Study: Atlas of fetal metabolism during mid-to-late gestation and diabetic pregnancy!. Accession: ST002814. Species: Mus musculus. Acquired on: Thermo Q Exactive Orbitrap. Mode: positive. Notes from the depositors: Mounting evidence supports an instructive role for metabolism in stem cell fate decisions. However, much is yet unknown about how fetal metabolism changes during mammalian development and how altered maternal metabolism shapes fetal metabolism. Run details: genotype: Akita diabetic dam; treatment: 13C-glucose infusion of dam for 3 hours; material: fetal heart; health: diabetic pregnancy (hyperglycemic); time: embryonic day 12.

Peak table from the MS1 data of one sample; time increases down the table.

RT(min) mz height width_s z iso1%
9.40 176.091 2.3e4 140 - -
9.40 333.058 2.1e4 23 - -
9.40 274.974 1.3e4 31 - -
9.40 187.096 9.6e3 331 - -
9.40 201.123 8.2e3 51 - -
9.40 104.074 8.1e3 24 - -
9.40 200.164 6.7e3 27 - -
9.40 216.094 6.5e3 17 - -
9.45 309.164 1.8e5 20 1 26
9.45 405.008 1.1e5 20 1 14
9.45 589.043 9.3e4 17 1 30
9.45 295.149 7.4e4 23 1 20
9.45 343.191 7.3e4 17 - -
9.45 422.035 7.0e4 21 - -
9.45 590.107 5.4e4 20 - -
9.45 587.097 5.4e4 20 1 42
9.45 315.184 4.9e4 20 - -
9.45 252.992 4.6e4 30 - -
9.45 340.181 3.3e4 17 - -
9.45 212.137 3.2e4 61 - -
9.45 342.201 3.0e4 41 - -
9.45 205.118 2.4e4 20 - -
9.45 301.169 2.0e4 23 - -
9.45 198.964 1.8e4 17 - -
9.45 312.174 1.8e4 20 - -
9.45 791.256 1.5e4 14 - -
9.45 595.063 1.5e4 14 - -
9.45 520.252 1.2e4 14 - -
9.45 289.113 1.2e4 17 - -
9.45 567.060 8.9e3 14 - -
9.45 172.109 6.6e3 92 - -
9.45 175.107 6.4e3 33 - -
9.51 427.094 5.1e4 21 - -
9.51 205.154 3.9e4 24 - -
9.51 231.010 3.7e4 21 - -
9.51 684.253 3.4e4 27 1 28
9.51 611.025 3.0e4 17 - -
9.51 366.095 2.9e4 17 - -
9.51 241.970 1.9e4 17 - -
9.51 226.055 1.7e4 24 - -
9.51 318.176 1.6e4 14 - -
9.51 689.209 1.6e4 21 - -
9.51 257.168 1.6e4 586 - -
9.51 592.052 1.5e4 17 - -
9.51 181.008 1.4e4 17 - -
9.51 104.059 1.2e4 126 - -
9.51 206.102 1.0e4 292 - -
9.51 262.143 9.7e3 23 - -
9.51 183.028 9.4e3 14 - -
9.51 314.179 8.8e3 44 - -
9.51 145.097 8.7e3 348 - -
9.51 426.989 8.3e3 14 - -
9.51 190.143 8.2e3 127 - -
9.51 106.050 7.6e3 27 - -
9.51 300.201 7.4e3 85 - -
9.51 383.203 7.3e3 34 - -
9.57 538.082 3.7e4 17 - -
9.57 303.046 9.9e3 24 - -
9.63 364.064 1.7e5 21 1 15
9.63 177.050 9.2e4 17 - -
9.63 386.046 4.2e4 21 - -
9.63 214.970 3.1e4 51 - -
9.63 178.054 2.8e4 17 - -
9.63 183.040 2.5e4 21 - -
9.63 87.092 1.1e4 17 - -
9.63 237.123 7.8e3 45 - -
9.68 199.032 4.8e4 17 - -
9.68 402.055 1.3e4 14 - -
9.68 179.057 1.0e4 13 - -
9.68 308.010 7.3e3 17 - -
9.68 139.111 7.1e3 42 - -
9.68 222.112 6.9e3 34 - -
9.74 225.015 1.5e5 21 1 18
9.74 243.026 1.1e5 21 1 15
9.74 305.000 7.3e4 21 1 19
9.74 284.083 7.1e4 21 - -
9.74 289.038 5.9e4 21 - -
9.74 494.105 5.1e4 21 1 27
9.74 281.073 5.1e4 21 - -
9.74 319.112 4.3e4 18 - -
9.74 286.028 4.0e4 21 - -
9.74 267.056 3.9e4 21 - -
9.74 375.113 3.2e4 17 - -
9.74 521.065 3.2e4 14 - -
9.74 543.047 3.1e4 14 - -
9.74 264.046 3.0e4 21 - -
9.74 207.005 2.4e4 17 - -
9.74 472.123 2.3e4 17 - -
9.74 298.992 2.1e4 17 - -
9.74 231.035 2.1e4 17 - -
9.74 127.039 1.9e4 17 - -
9.74 402.976 1.8e4 21 - -
9.74 262.138 1.8e4 14 - -
9.74 228.025 1.8e4 21 - -
9.74 249.046 1.6e4 17 - -
9.74 340.009 1.4e4 17 - -
9.74 246.036 1.2e4 14 - -
9.74 326.982 1.2e4 21 - -
9.74 360.995 1.1e4 17 - -
9.74 202.143 1.1e4 85 - -
9.74 260.052 9.6e3 14 - -
9.74 245.149 8.0e3 162 - -
9.74 288.252 6.9e3 37 - -
9.74 388.195 6.8e3 38 - -
9.74 197.153 6.1e3 38 - -
9.80 242.641 5.8e4 17 - -
9.80 290.145 4.4e4 21 - -
9.80 221.149 3.6e4 21 - -
9.80 211.035 2.2e4 21 - -
9.80 277.102 2.0e4 14 - -
9.80 386.231 1.2e4 14 - -
9.80 198.007 1.1e4 71 - -
9.80 210.112 6.2e3 18 - -
9.86 304.160 7.9e4 21 - -
9.86 276.155 5.9e4 21 - -
9.86 210.039 3.6e4 17 - -
9.86 131.118 3.6e4 28 - -
9.86 508.001 1.4e4 41 - -
9.86 351.067 1.2e4 14 - -
9.86 232.021 1.2e4 14 - -
9.86 96.958 7.1e3 28 - -
9.91 203.006 2.0e4 48 - -
9.91 277.094 1.1e4 95 - -
9.91 144.138 7.3e3 151 - -
9.91 215.076 7.2e3 14 - -
9.98 146.165 1.6e5 41 1 8
9.98 142.948 8.8e4 45 - -
9.98 327.079 7.9e4 21 1 11
9.98 290.097 7.7e4 28 - -
9.98 128.953 5.4e4 38 - -
9.98 164.930 4.1e4 35 - -
9.98 256.058 3.0e4 31 - -
9.98 144.927 2.3e4 28 - -
9.98 538.166 2.2e4 20 - -
9.98 354.035 2.0e4 25 - -
9.98 218.984 1.9e4 51 - -
9.98 168.946 1.9e4 31 - -
9.98 202.921 1.8e4 25 - -
9.98 162.929 1.8e4 35 - -
9.98 291.068 1.6e4 68 - -
9.98 222.196 1.5e4 48 - -
9.98 186.944 1.4e4 25 - -
9.98 239.931 1.3e4 28 - -
9.98 212.033 1.3e4 78 - -
9.98 290.033 1.2e4 58 - -
9.98 343.053 1.1e4 20 - -
9.98 201.972 1.1e4 28 - -
9.98 223.954 1.0e4 35 - -
9.98 242.999 9.4e3 28 - -
9.98 158.922 9.3e3 24 - -
9.98 166.975 8.3e3 35 - -
9.98 262.906 8.2e3 18 - -
9.98 243.074 7.9e3 35 - -
9.98 212.341 5.7e3 44 - -
10.03 139.018 1.2e5 147 - -
10.03 340.080 6.4e4 17 - -
10.03 209.068 5.7e4 28 - -
10.03 328.994 2.9e4 20 - -
10.03 312.079 2.4e4 20 - -
10.03 362.061 2.0e4 14 - -
10.03 203.955 1.9e4 41 - -
10.03 217.949 1.9e4 38 - -
10.03 89.108 1.8e4 38 - -
10.03 332.053 1.8e4 192 - -
10.03 120.972 1.5e4 31 - -
10.03 275.090 1.4e4 38 - -
10.03 192.050 1.4e4 17 - -
10.03 274.056 1.4e4 18 - -
10.03 163.032 1.1e4 52 - -
10.03 240.924 9.2e3 18 - -
10.03 183.974 8.7e3 28 - -
10.03 260.010 8.3e3 35 - -
10.03 202.068 7.4e3 18 - -
10.03 183.137 6.5e3 44 - -
10.03 216.159 5.7e3 76 - -
10.09 147.112 1.3e5 21 - -
10.09 74.097 5.7e4 30 - -
10.09 193.133 1.8e4 561 - -
10.09 308.108 1.8e4 28 - -
10.09 104.074 1.1e4 58 - -
10.09 415.210 7.7e3 232 - -
10.09 103.087 7.6e3 232 - -
10.09 306.180 7.4e3 48 - -
10.09 331.001 6.8e3 44 - -
10.09 166.049 5.3e3 65 - -
10.15 291.081 1.1e5 17 - -
10.15 313.063 7.1e4 17 - -
10.15 143.118 3.9e4 20 - -
10.15 679.104 2.7e4 17 - -
10.15 142.086 2.6e4 594 - -
10.15 274.175 2.1e4 48 - -
10.15 236.112 1.2e4 30 - -
10.15 253.179 9.7e3 550 - -
10.15 250.179 9.3e3 38 - -
10.15 187.107 8.7e3 352 - -
10.15 271.226 8.2e3 543 - -
10.15 134.081 8.1e3 526 - -
10.15 314.178 7.5e3 76 - -
10.15 284.294 7.3e3 58 - -
10.15 218.102 6.8e3 44 - -
10.15 211.169 6.5e3 155 - -
10.15 336.192 6.3e3 41 - -
10.15 297.159 6.1e3 58 - -
10.15 138.066 5.5e3 37 - -
10.20 212.059 1.2e5 61 - -
10.20 309.164 1.2e5 20 1 18
10.20 212.176 1.0e5 17 - -
10.20 657.122 9.4e4 20 1 29
10.20 382.199 7.6e4 24 1 23
10.20 212.010 7.6e4 13 - -
10.20 212.131 7.0e4 24 - -
10.20 651.106 4.7e4 17 1 25
10.20 824.244 2.8e4 17 - -
10.20 238.037 2.4e4 13 - -
10.20 300.191 2.4e4 30 - -
10.20 669.077 2.1e4 17 - -
10.20 673.087 2.0e4 17 - -
10.20 846.225 1.6e4 17 - -
10.20 308.081 1.5e4 17 - -
10.20 519.177 1.4e4 13 - -
10.20 671.073 1.1e4 13 - -
10.20 315.184 1.0e4 17 - -
10.20 169.085 9.9e3 95 - -
10.20 330.201 9.5e3 295 - -
10.20 354.284 9.3e3 184 - -
10.20 156.980 8.5e3 62 - -
10.20 439.209 6.9e3 17 - -
10.20 348.069 6.7e3 37 - -
10.20 76.040 6.4e3 40 - -
10.20 226.179 6.0e3 31 - -
10.26 273.147 1.9e5 24 1 10
10.26 134.966 8.1e4 16 - -
10.26 590.087 6.3e4 16 1 20
10.26 212.074 3.6e4 34 - -
10.26 277.102 3.5e4 13 - -
10.26 156.948 3.0e4 20 - -
10.26 195.025 2.9e4 20 - -
10.26 444.030 2.4e4 16 - -
10.26 217.006 2.3e4 20 - -
10.26 346.053 2.1e4 20 - -
10.26 252.029 1.7e4 16 - -
10.26 232.984 1.5e4 20 - -
10.26 749.078 1.2e4 20 - -
10.26 612.069 1.2e4 16 - -
10.26 254.924 1.0e4 13 - -
10.26 189.123 9.4e3 108 - -
10.26 284.196 8.3e3 144 - -
10.26 216.123 8.2e3 300 - -
10.26 207.133 7.9e3 24 - -
10.26 115.095 7.7e3 491 - -
10.26 299.257 6.8e3 141 - -
10.26 147.080 6.7e3 23 - -
10.26 222.112 6.0e3 58 - -
10.26 108.081 5.7e3 62 - -
10.32 104.118 1.2e5 13 1 7
10.32 104.100 3.3e4 27 - -
10.32 105.104 3.3e4 17 - -
10.32 211.002 2.1e4 16 - -
10.32 301.151 2.1e4 20 - -
10.32 755.089 2.0e4 20 - -
10.32 212.118 1.6e4 17 - -
10.32 204.147 1.6e4 27 - -
10.32 270.180 1.1e4 137 - -
10.32 191.066 8.0e3 30 - -
10.32 100.039 6.1e3 86 - -
10.32 106.050 6.0e3 34 - -
10.37 104.135 1.2e5 27 - -
10.37 104.111 1.1e5 17 - -
10.37 711.124 6.7e4 20 1 33
10.37 733.106 4.3e4 20 1 29
10.37 263.086 4.1e4 20 - -
10.37 104.115 3.9e4 13 - -
10.37 212.115 3.2e4 34 - -
10.37 612.125 2.9e4 13 - -
10.37 173.128 2.2e4 55 - -
10.37 336.180 4.8e3 17 - -
10.42 104.119 1.4e5 24 1 6
10.42 104.078 8.7e4 10 - -
10.42 104.096 7.5e4 34 - -
10.42 105.104 5.7e4 17 - -
10.42 104.103 4.1e4 27 - -
10.42 104.099 3.0e4 24 - -
10.42 144.934 7.4e3 20 - -
10.42 536.163 6.7e3 20 - -
10.48 137.983 7.8e4 17 - -
10.48 257.931 5.8e4 17 - -
10.48 252.976 5.4e4 17 - -
10.48 133.027 3.8e4 17 - -
10.48 262.050 3.4e4 34 - -
10.48 248.076 2.8e4 17 - -
10.48 240.905 2.6e4 14 - -
10.48 248.021 2.6e4 14 - -
10.48 148.096 1.6e4 48 - -
10.48 249.071 1.5e4 14 - -
10.48 218.974 1.4e4 24 - -
10.48 235.950 1.2e4 14 - -
10.48 262.143 1.1e4 488 - -
10.48 176.961 9.8e3 31 - -
10.48 397.101 8.9e3 14 - -
10.54 142.938 1.7e5 27 - -
10.54 262.887 7.1e4 20 - -
10.54 104.121 4.2e4 27 - -
10.54 158.912 2.0e4 27 - -
10.54 206.152 1.8e4 17 - -
10.54 473.974 1.6e4 20 - -
10.54 278.861 1.4e4 17 - -
10.54 202.997 1.2e4 21 - -
10.54 104.082 8.2e3 14 - -
10.54 198.943 8.1e3 24 - -
10.54 87.056 5.3e3 24 - -
10.60 104.079 7.5e4 21 - -
10.60 117.102 4.1e4 31 - -
10.60 354.025 3.9e4 27 - -
10.60 183.965 3.9e4 27 - -
10.60 244.023 2.5e4 24 - -
10.60 260.000 2.5e4 30 - -
10.60 224.978 1.9e4 27 - -
10.60 240.956 1.4e4 21 - -
10.60 274.031 1.3e4 13 - -
10.60 99.055 9.5e3 321 - -
10.60 284.869 9.3e3 17 - -
10.65 164.920 6.5e4 27 - -
10.65 160.108 2.2e4 35 - -
10.65 204.912 1.6e4 17 - -
10.65 223.944 1.4e4 20 - -
10.65 262.896 1.3e4 30 - -
10.65 239.922 1.3e4 24 - -
10.65 180.894 1.1e4 24 - -
10.65 376.006 7.4e3 17 - -
10.65 565.112 5.1e3 17 - -
10.71 265.111 1.5e4 38 - -
10.71 617.177 6.3e3 55 - -
10.77 212.062 7.0e4 25 - -
10.77 212.130 6.7e4 28 - -
10.77 606.082 3.6e4 18 1 41
10.77 205.129 1.6e4 21 - -
10.77 274.175 1.1e4 25 - -
10.77 444.030 9.7e3 18 - -
10.77 609.092 9.2e3 14 - -
10.77 277.094 9.2e3 93 - -
10.77 144.113 7.4e3 28 - -
10.77 388.195 6.7e3 73 - -
10.77 400.145 5.8e3 24 - -
10.77 182.117 4.4e3 14 - -
10.82 250.050 1.4e5 76 1 7
10.82 209.068 4.1e4 28 - -
10.82 118.073 7.8e3 14 - -
10.89 193.094 7.9e4 103 - -
10.89 445.164 1.4e4 73 - -
10.89 405.198 1.2e4 100 - -
10.89 202.068 1.0e4 93 - -
10.89 244.033 6.0e3 90 - -
10.89 234.115 5.6e3 14 - -
10.89 143.070 5.5e3 28 - -
10.95 142.948 8.8e4 103 - -
10.95 298.186 4.6e4 32 1 15
10.95 152.091 1.3e4 39 - -
10.95 118.050 5.6e3 38 - -
11.00 218.102 5.2e3 21 - -
11.00 242.906 4.9e3 17 - -
11.06 134.117 1.5e4 32 - -
11.06 240.924 7.3e3 83 - -
11.06 232.190 4.5e3 14 - -
11.11 306.074 5.0e4 17 - -
11.11 306.092 2.3e4 17 - -
11.11 354.035 2.1e4 93 - -
11.11 328.056 1.6e4 17 - -
11.11 213.122 9.3e3 177 - -
11.11 262.906 9.3e3 90 - -
11.11 175.144 7.5e3 17 - -
11.11 402.225 7.4e3 14 - -
11.11 220.177 6.9e3 90 - -
11.11 206.055 6.2e3 83 - -
11.11 304.936 5.6e3 25 - -
11.11 196.117 5.5e3 35 - -
11.11 118.082 5.5e3 42 - -
11.18 218.984 1.9e4 107 - -
11.18 171.053 1.6e4 17 - -
11.18 223.954 1.5e4 100 - -
11.18 70.066 8.8e3 21 - -
11.18 260.010 8.6e3 96 - -
11.18 252.062 8.5e3 14 - -
11.18 275.037 7.7e3 18 - -
11.18 218.895 6.8e3 90 - -
11.18 177.086 6.5e3 21 - -
11.18 138.066 5.9e3 28 - -
11.18 141.102 5.6e3 31 - -
11.18 187.133 5.0e3 48 - -
11.24 115.087 1.9e5 28 1 6
11.24 146.165 1.7e5 609 1 8
11.24 155.079 8.8e4 24 - -
11.24 344.184 5.3e4 21 - -
11.24 177.061 3.2e4 24 - -
11.24 163.107 2.6e4 31 - -
11.24 217.949 2.4e4 100 - -
11.24 134.094 1.5e4 28 - -
11.24 217.053 1.3e4 21 - -
11.24 424.100 1.2e4 14 - -
11.24 195.059 1.2e4 24 - -
11.24 186.911 1.1e4 90 - -
